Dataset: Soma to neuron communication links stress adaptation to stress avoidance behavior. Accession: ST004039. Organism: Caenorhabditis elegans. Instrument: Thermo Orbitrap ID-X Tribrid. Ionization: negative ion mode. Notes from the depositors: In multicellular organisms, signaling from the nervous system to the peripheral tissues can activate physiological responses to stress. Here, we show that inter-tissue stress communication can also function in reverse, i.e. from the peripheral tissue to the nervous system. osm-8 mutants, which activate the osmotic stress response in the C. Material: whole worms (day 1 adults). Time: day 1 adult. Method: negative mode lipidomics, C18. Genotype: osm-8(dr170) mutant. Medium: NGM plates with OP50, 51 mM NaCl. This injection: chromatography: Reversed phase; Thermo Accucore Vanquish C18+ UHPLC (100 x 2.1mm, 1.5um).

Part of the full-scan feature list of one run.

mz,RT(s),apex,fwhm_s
459.1865,264,3.4e4,33
584.2200,265,1.2e5,9
635.2172,265,5.5e4,6
667.2821,265,5.3e4,6
521.2244,265,5.3e4,8
681.2069,265,5.1e4,6
459.2418,267,5.7e4,6
483.3322,268,6.4e4,18
513.3427,268,6.3e4,24
537.4521,268,5.0e4,68
455.2282,268,3.8e4,38
507.2806,268,3.7e4,24
333.1188,268,3.3e4,9
499.2543,268,3.2e4,12
387.2512,270,1.7e5,8
497.4208,270,1.1e5,41
493.2472,270,9.6e4,6
387.2748,270,4.3e4,27
786.4913,270,4.1e4,9
926.5746,270,4.1e4,18
357.2643,270,3.4e4,24
607.3330,270,3.3e4,14
583.1888,270,3.2e4,9
479.4102,271,7.5e4,61
924.5603,271,6.1e4,8
912.5587,271,4.9e4,24
813.4701,271,4.8e4,29
515.3222,271,3.6e4,11
561.2548,271,3.3e4,11
465.1981,273,1.0e5,9
293.0700,273,8.1e4,9
499.3636,273,6.0e4,24
914.5746,273,5.5e4,26
531.2442,273,4.6e4,46
798.4915,273,4.5e4,27
317.9765,273,4.2e4,8
605.3173,273,3.4e4,20
694.4292,274,6.5e4,8
347.2071,274,5.3e4,58
543.2807,274,4.3e4,17
591.3020,274,4.0e4,53
643.1554,276,1.0e5,18
353.1601,276,4.5e4,30
501.2336,276,4.5e4,41
349.1864,276,4.4e4,67
563.2703,276,4.4e4,32
431.2646,276,3.9e4,17
258.1061,276,3.8e4,23
498.2187,276,3.7e4,20
510.4243,276,3.3e4,9
876.5598,277,9.5e4,18
523.4727,277,5.5e4,23
784.4761,277,5.1e4,26
434.2110,277,4.9e4,24
369.2278,277,3.8e4,20
392.2002,277,3.6e4,15
523.2756,277,3.5e4,15
690.4344,277,3.4e4,8
577.2327,279,1.5e5,11
583.3846,279,7.9e4,14
541.3742,279,5.1e4,15
870.5487,279,4.3e4,26
435.1511,280,1.3e5,21
297.0469,280,1.2e5,9
314.0774,280,6.4e4,6
299.0059,280,4.9e4,53
321.1917,280,3.5e4,21
551.4677,280,3.4e4,15
515.1261,282,1.8e5,9
860.5647,282,9.8e4,23
910.5437,282,5.9e4,6
457.2076,282,5.0e4,59
473.2742,282,4.1e4,26
295.1185,282,4.0e4,11
258.1426,282,3.5e4,37
261.1705,283,4.0e4,21
270.2153,283,3.7e4,17
314.0097,283,3.6e4,8
471.3324,285,1.1e5,9
403.2697,285,4.3e4,43
415.2696,285,3.7e4,14
524.2762,286,5.7e4,6
283.2557,286,4.1e4,32
409.3320,286,3.2e4,9
503.2135,288,1.2e5,14
435.3143,289,1.5e5,11
465.3070,289,9.6e4,128
447.2596,289,8.8e4,15
469.2286,289,7.7e4,18
545.2963,289,6.7e4,18
297.0971,289,6.2e4,21
303.1448,291,2.1e5,30
858.5490,291,2.0e5,20
533.4545,291,1.9e5,8
491.2494,291,1.7e5,12
397.1864,291,1.5e5,9
417.2488,291,1.4e5,9
361.2226,291,1.4e5,12
547.2756,291,1.2e5,11
581.1911,291,1.2e5,11
